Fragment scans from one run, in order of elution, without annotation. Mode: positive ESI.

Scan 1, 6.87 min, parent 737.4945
735.4888 100
737.4955 11
507.2783 1

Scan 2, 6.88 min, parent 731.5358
255.2302 100
731.5354 20
256.2336 18
133.0839 7
713.5038 6
89.0579 5
177.1107 3
714.5134 2
257.2363 2
299.2563 1

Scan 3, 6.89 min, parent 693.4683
691.4614 100
693.4672 10
463.2487 1

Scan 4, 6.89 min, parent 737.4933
735.4882 100
737.4942 10

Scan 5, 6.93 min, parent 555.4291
255.2300 100
256.2332 17
537.3995 16
555.4288 7
538.4014 5
89.0585 3
133.0837 3
257.2360 2
177.1095 1
539.4052 1

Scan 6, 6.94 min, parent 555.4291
255.2301 100
256.2335 18
537.3989 17
555.4300 7
538.4037 5
133.0843 3
89.0581 3
257.2360 2
177.1098 2
539.4047 1

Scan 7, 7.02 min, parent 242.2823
242.2822 100
113.1283 1
140.0393 1
153.1220 1
207.2013 1
99.1150 1
202.2138 1
217.9336 1

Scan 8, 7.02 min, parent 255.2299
255.2295 100
239.1481 4
223.2537 2
201.8984 2
109.1009 2
95.0761 1
128.0757 1
180.1467 1

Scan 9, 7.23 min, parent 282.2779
282.2750 100
97.0993 35
242.2824 12
265.2472 12
135.1137 11
83.0838 10
213.0747 10
129.1284 8
105.0350 8
86.0913 7

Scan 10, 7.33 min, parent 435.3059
435.3050 100
98.9821 62
377.2665 25
433.2907 12
269.2461 11
227.2010 9
375.2970 7
315.2639 6
137.1326 6
116.9863 5

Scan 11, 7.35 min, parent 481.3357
283.2606 100
479.3327 45
133.0838 26
89.0585 16
284.2653 13
124.0792 6
269.2454 5
177.1074 5
155.0966 5
95.0819 4

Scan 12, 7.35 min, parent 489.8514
283.2618 100
284.2618 17
89.0568 8
171.1358 6
255.2241 5
357.2637 4
487.3549 4
177.1092 4
421.2307 4
488.2974 3

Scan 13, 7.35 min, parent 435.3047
435.3062 100
98.9827 65
269.2502 14
377.2637 12
116.9919 9
151.1468 9
81.0680 8
235.2365 6
277.1972 6
279.2324 5

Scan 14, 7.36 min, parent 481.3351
283.2614 100
479.3359 28
284.2643 26
133.0843 25
89.0583 23
177.1110 13
155.0999 6
134.0875 5
239.2319 5
221.1309 4

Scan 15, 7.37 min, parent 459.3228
283.2630 100
89.0578 42
133.0842 22
457.3521 21
177.1095 17
284.2655 16
307.2697 9
221.1418 8
285.2732 5
168.1084 5

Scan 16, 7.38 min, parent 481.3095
481.3068 100
283.2615 99
284.2638 26
479.3328 17
133.0840 17
177.1089 9
89.0580 7
178.1132 5
87.0432 5
478.8247 4

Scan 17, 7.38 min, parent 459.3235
283.2611 100
284.2654 21
89.0573 18
133.0844 18
177.1110 16
457.3470 10
307.2597 6
90.0634 5
95.0837 4
221.1284 4

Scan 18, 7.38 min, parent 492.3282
283.2630 100
284.2655 22
133.0831 9
188.1014 8
166.0858 8
171.1333 8
239.2405 5
177.1143 5
237.2219 5
168.1061 4

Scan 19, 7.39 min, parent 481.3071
481.3065 100
283.2613 73
133.0841 28
284.2666 20
89.0573 16
479.3353 16
177.1105 12
221.1384 5
285.2675 4
239.2348 3

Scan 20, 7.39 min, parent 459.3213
283.2609 100
89.0573 19
177.1114 19
284.2654 17
133.0839 16
219.1227 7
457.3522 7
307.2648 6
95.0868 5
109.1031 4

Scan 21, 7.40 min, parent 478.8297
283.2610 100
284.2636 23
255.2293 15
89.0584 14
133.0828 14
265.1717 7
221.1362 5
199.1668 5
85.0974 4
477.3049 4

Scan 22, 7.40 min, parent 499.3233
499.3237 100
283.2629 42
284.2646 9
492.3441 5
239.2372 4
496.8139 4
307.2616 3
89.0565 3
441.3207 3
496.3010 2

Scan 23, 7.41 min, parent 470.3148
283.2604 100
470.3144 24
133.0858 12
239.2418 9
284.2674 8
288.2726 8
175.7947 7
455.3988 6
204.9088 6
166.0875 5

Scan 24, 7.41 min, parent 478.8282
283.2621 100
255.2322 74
177.1088 27
133.0836 23
89.0576 22
284.2661 21
239.2329 21
256.2386 11
221.1447 11
470.3234 10

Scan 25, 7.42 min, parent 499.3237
499.3239 100
283.2631 18
89.0584 4
133.0847 3
497.3392 3
284.2622 2
87.0413 2
497.2932 2
81.0680 2
127.1443 2

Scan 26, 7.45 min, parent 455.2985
455.2983 100
84.0841 6
123.1028 6
199.1651 5
200.9583 5
95.0855 5
203.1721 5
228.1629 5
121.0955 4
127.0878 4

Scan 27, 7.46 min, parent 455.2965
455.2955 100
227.1993 6
413.9639 5
283.1860 4
395.7194 4
199.1667 4
171.1449 4
275.2711 4
334.2728 4
95.0820 3

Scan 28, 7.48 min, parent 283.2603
283.2597 100
239.2260 4
115.0519 4
95.0818 3
242.2527 3
122.1024 3
176.1451 3
255.1180 3
88.0718 3
264.1257 3

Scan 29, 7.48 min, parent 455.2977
455.2934 100
329.6784 11
256.2167 10
217.1837 10
140.9228 10
453.1294 9
275.2674 8
80.9718 8
143.1069 8
227.1756 8

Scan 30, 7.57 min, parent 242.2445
242.2466 100
85.0983 71
83.0864 30
99.1128 19
97.0985 15

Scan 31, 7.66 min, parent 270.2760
270.2777 100
85.1009 3
97.1008 2
88.0740 2
172.1740 2
209.1793 2

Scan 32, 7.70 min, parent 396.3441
132.0995 100
86.0953 49
396.3475 44
350.3477 13
378.3437 11
87.0975 7
301.1748 5
378.4075 5
95.0840 5
151.0374 5

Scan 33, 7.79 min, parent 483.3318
481.3481 100
483.3297 13
87.0414 1
481.2589 1
378.9501 1
123.1134 1

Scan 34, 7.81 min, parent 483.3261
481.3487 100
483.3332 27
481.2618 7
86.0586 5
303.3134 3
362.3157 3
447.3950 3
207.1777 3
429.3645 2
105.0709 2

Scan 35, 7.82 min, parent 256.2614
256.2628 100
83.0817 3

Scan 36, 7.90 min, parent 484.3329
311.2922 100
481.3436 36
312.2993 36
312.2386 16
171.1336 13
172.1385 13
482.4044 11
117.0873 11
126.1355 11
166.0915 11

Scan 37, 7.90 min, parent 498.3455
311.2945 100
495.3231 49
312.3009 39
498.3495 32
89.0581 31
495.8262 31
133.0844 24
496.3227 17
177.1137 9
313.2941 9

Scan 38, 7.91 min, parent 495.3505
311.2922 100
312.2956 34
89.0579 29
133.0836 24
177.1093 17
171.1337 5
227.1944 4
243.1471 4
155.1024 4
199.1666 4

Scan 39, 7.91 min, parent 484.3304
311.2932 100
312.2944 15
267.2685 14
89.0572 11
85.1005 9
95.0816 8
83.0840 7
313.2974 6
482.4021 6
81.0708 6

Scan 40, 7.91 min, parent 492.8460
311.2915 100
133.0828 17
89.0595 12
312.2928 12
177.1107 10
297.2752 9
283.2615 8
171.1368 7
199.1722 7
267.2629 6

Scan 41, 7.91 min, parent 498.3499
495.3242 100
311.2920 96
495.8230 62
312.2979 36
133.0832 28
177.1102 23
89.0578 23
496.3280 21
496.8308 10
134.0820 5

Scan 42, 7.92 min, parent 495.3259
495.3232 100
311.2933 92
312.2950 30
89.0577 23
133.0842 20
177.1091 11
175.0943 5
221.1367 5
267.2643 4
313.2972 4

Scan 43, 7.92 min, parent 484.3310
311.2928 100
312.2989 38
188.1031 8
210.1139 7
267.2670 5
133.0834 5
89.0595 5
177.1122 5
87.0449 4
300.9651 4

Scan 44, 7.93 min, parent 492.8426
311.2919 100
89.0572 26
312.2962 21
133.0831 14
177.1091 10
267.2674 6
143.1046 6
171.1357 5
188.0986 5
221.1326 5

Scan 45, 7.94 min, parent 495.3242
495.3220 100
311.2934 74
133.0846 18
312.2966 17
89.0575 15
177.1108 10
267.2690 5
87.0423 5
95.0835 3
97.1000 3

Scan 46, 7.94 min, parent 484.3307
311.2932 100
312.2976 26
133.0849 13
89.0573 10
267.2610 5
481.2578 5
144.0780 5
481.3420 5
232.2005 5
482.3996 4

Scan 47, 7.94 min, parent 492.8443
311.2943 100
133.0836 14
312.2986 13
95.0850 9
177.1077 9
171.1360 7
89.0577 6
87.0410 5
297.2746 5
267.2672 4

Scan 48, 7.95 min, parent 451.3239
311.2929 100
177.1081 42
89.0581 27
133.0850 24
312.2943 12
227.1969 9
134.0855 9
183.1698 9
265.1716 8
171.1376 8

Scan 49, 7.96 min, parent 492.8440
311.2928 100
312.2978 21
133.0853 18
89.0573 12
95.0867 7
143.1071 6
177.1104 6
297.2807 5
254.1436 5
141.1726 5

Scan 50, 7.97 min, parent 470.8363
311.2928 100
89.0583 31
133.0835 27
177.1123 18
87.0427 10
312.3020 9
117.0956 7
462.8159 7
171.1354 6
193.2085 6

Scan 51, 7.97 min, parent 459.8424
283.2610 100
311.2928 29
284.2610 24
89.0597 10
401.2190 10
457.3768 10
109.1050 9
177.1064 9
345.1560 9
124.1157 9

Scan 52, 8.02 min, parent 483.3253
483.3297 100
480.5438 9
87.0432 8
173.1455 8
267.2697 8
174.1612 7
185.1348 7
451.5377 7
81.0280 6
285.2701 6

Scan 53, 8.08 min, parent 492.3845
311.2944 100
312.2994 11
283.2596 6
135.1125 5
470.8950 5
313.2981 4
163.0955 4
444.2022 4
490.3451 3
180.9243 3

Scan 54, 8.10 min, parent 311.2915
311.2933 100
309.2866 2
85.0996 2
270.2791 1
129.0705 1
111.1184 1
309.3172 1
115.0534 1
271.9752 1
97.1020 1

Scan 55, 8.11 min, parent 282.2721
259.9039 100
111.1005 95
194.1843 88
186.0371 75
239.2359 75
241.8638 73
155.1031 68
83.0812 60
97.0775 55
81.9815 53

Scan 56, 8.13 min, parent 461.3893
311.2928 100
312.2961 31
309.2737 11
311.2006 10
227.1992 10
447.3777 10
313.2998 8
199.1641 7
355.0750 7
329.3124 6

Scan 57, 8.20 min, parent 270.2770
270.2766 100
83.0862 4
97.0994 3
108.0354 2
193.1220 2
85.1001 2

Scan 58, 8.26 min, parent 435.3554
98.9823 100
311.2938 79
312.3043 15
435.3615 8
418.3503 8
313.2994 7
213.0055 5
311.2348 5
112.9888 4
433.3030 4

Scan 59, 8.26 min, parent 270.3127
270.3121 100
188.8039 10
83.0807 6

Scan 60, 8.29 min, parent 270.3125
270.3132 100
85.1017 8
97.0984 7
98.0957 4

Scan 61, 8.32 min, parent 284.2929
284.2910 100
97.0983 11
118.9461 9
82.0715 8
153.1183 8
135.1162 7
84.0788 6

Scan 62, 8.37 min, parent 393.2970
393.2955 100
149.0206 21
109.0984 20
391.2984 7
281.1678 6
150.0253 3
322.1515 3
267.2644 3
110.1013 2
175.1455 2

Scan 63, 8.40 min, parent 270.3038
109.0975 100
267.8894 29

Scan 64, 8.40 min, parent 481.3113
199.1487 100
465.3827 88
311.2908 84
408.8440 84
239.1185 80
283.2489 61
171.1364 55
187.1488 53
389.3187 51
228.2023 49

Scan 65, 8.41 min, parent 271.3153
271.3123 100
136.0585 37
269.0138 19
163.1316 17

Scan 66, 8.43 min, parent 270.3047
116.1068 100
157.0965 49

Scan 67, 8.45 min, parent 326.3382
284.2934 100
326.3395 77
285.2936 24
283.3380 8
85.0655 6
149.1298 6
324.3225 5
266.2862 5
282.3242 5
97.0990 5

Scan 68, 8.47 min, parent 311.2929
311.2909 100
125.1237 12
109.1023 8
85.0993 7
137.0924 7
197.0242 7
213.8541 6
264.2362 6
191.1803 5
245.2227 5

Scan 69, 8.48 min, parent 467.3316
467.3344 100
109.0990 13
127.1177 11
465.3431 11
107.0816 8
149.1275 8
283.2089 8
445.1005 8
115.0745 7
208.0538 7

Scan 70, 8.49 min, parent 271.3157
271.3144 100
135.0903 25
130.1190 18

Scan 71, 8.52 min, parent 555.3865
555.3871 100
536.4672 2
227.1978 2
553.4194 1
174.1308 1
537.4681 1
86.0654 1
535.4691 1
144.0996 1
233.1718 1

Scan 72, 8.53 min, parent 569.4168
115.1083 100
173.1509 84
117.0904 84
566.4200 57
243.1743 56
185.1307 49
214.1561 48
86.0593 44
174.1571 33
233.1656 29

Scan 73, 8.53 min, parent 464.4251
311.2948 100
312.3046 32
447.4072 29
239.1470 18
195.1211 17
200.1674 10
447.3360 10
462.8472 10
418.8026 9
89.0550 9

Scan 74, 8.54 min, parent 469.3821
469.3836 100
467.3346 53
466.5323 11
467.5399 6
467.2386 3
467.5007 3
467.1749 3
291.3129 2
466.4875 2
450.4408 2

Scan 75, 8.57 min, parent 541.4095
541.4078 100
283.2642 17
539.3970 15
311.2895 8
87.0434 8
481.8523 6
538.5289 6
306.2587 5
327.2130 5
167.1758 4

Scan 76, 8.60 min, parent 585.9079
227.2006 100
199.1686 13
89.0595 12
233.1771 12
525.4084 11
345.3506 10
582.9008 9
228.2059 9
583.4427 8
583.9162 7

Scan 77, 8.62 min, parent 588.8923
227.1979 100
588.8913 53
585.9100 39
586.4254 20
175.1291 17
310.3066 16
585.4373 14
228.2005 13
117.0890 12
586.9004 10

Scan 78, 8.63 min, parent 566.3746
566.3732 100
227.1996 61
310.3086 18
282.2776 16
309.2779 9
563.8947 8
117.0877 8
564.3990 8
311.2945 8
283.2789 7

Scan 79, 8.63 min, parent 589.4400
227.1988 100
586.4048 61
117.0900 43
115.1096 39
228.2034 38
175.1337 35
173.1523 32
310.3095 31
99.0773 28
339.3239 23

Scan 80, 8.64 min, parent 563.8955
227.1984 100
561.3305 38
562.3298 29
228.1983 28
282.2694 17
283.2525 16
175.1341 16
563.9029 16
310.2976 16
255.2324 14

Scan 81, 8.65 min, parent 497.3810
497.3804 100
494.5616 28
495.5721 13
87.0417 10
98.9823 9
265.2541 9
160.0774 8
135.1131 8
267.1762 6
179.1314 6

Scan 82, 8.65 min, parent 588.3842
227.1977 100
588.3872 96
117.0895 29
175.1291 26
586.4108 25
585.9076 23
173.1539 15
586.4803 14
86.0583 11
115.1063 11

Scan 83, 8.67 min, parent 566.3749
566.3722 100
227.1987 33
310.3081 13
564.3890 11
312.2982 9
282.2762 6
440.8508 6
228.2034 5
563.3812 5
315.2141 5

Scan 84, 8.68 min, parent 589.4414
117.0898 100
115.1109 58
175.1308 51
173.1537 37
227.1975 33
233.1743 27
199.1706 25
99.0778 23
176.1325 22
174.1434 22

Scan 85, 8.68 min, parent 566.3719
566.3768 100
227.1999 83
283.2620 22
311.2973 16
310.3063 15
563.8914 15
282.2772 14
228.1993 11
327.3340 8
564.3979 8

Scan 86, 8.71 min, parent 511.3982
511.3998 100
508.5496 24
227.2036 12
509.3806 8
509.5516 7
493.3808 7
177.1196 6
465.3830 5
183.1396 4
509.6024 4

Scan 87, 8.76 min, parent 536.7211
282.2758 100
283.2748 48
175.1312 42
339.3246 28
299.3050 25
281.2937 20
312.2968 17
157.0920 17
227.2002 16
122.1051 15

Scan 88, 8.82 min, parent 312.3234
312.3248 100
310.3068 14
191.1026 7
172.9657 6
270.3033 5

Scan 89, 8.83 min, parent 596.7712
117.0880 100
593.6015 64
227.1992 51
310.3083 45
117.0505 41
594.5903 40
311.3080 39
86.0591 37
144.1003 27
111.1151 25

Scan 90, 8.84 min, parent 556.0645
553.4070 100
554.4099 44
117.0889 8
87.0422 5
553.3495 5
215.1380 4
124.0873 4
186.1184 3
227.1924 3
233.1692 3

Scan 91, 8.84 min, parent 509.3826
509.3789 100
507.3343 14
256.2621 12
243.2827 10
230.2175 9
277.8794 9
282.2786 9
437.7295 9
89.0597 8
99.0806 8

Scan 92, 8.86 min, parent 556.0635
553.4084 100
554.4113 48
175.1315 22
117.0897 22
186.1186 9
124.0822 8
233.1749 7
441.8926 6
146.1127 6
553.2302 5

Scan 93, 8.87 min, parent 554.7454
215.1427 100
233.1734 100
175.1310 92
101.0933 87
118.0891 86
117.0870 80
186.1250 77
115.0718 74
124.0891 72
87.0439 64

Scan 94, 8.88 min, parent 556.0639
117.0884 100
554.4227 44
553.4075 37
124.0875 32
175.1335 28
233.1726 26
215.1386 23
89.0569 19
227.1942 19
204.1569 16

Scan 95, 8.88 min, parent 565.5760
282.2772 100
310.3065 74
327.3288 26
562.3250 25
244.1598 20
299.3017 19
311.3097 18
117.0906 16
351.2386 15
309.3232 13

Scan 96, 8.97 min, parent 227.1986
227.1984 100
225.1441 9
95.0830 8
175.1456 6

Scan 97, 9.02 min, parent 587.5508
587.5519 100
175.1389 15
584.4195 15
186.1247 13
119.0862 12
293.2230 10
345.7435 10
247.8345 10
269.1225 9
586.0486 9

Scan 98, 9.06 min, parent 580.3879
580.3861 100
186.1185 33
255.2312 31
227.1956 24
256.2260 17
117.0888 16
577.9125 16
81.0292 16
578.3995 15
561.4921 15

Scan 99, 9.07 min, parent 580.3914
580.3885 100
255.2273 40
117.0904 21
577.9149 14
227.2008 13
157.1030 13
561.4816 13
215.1470 12
233.1721 12
175.1263 11

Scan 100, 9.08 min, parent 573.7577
117.0893 100
186.1247 44
175.1301 35
227.1982 33
233.1760 26
244.1639 24
228.2050 20
291.7248 17
146.1082 17
156.0928 17

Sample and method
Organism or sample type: Homo sapiens
Instrument: maXis impact HD
Extract: 90% ethanol-water
Material: stool (fecal swab)
Method: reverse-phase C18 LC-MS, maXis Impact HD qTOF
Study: American Gut Phase 1 - Metabolomics
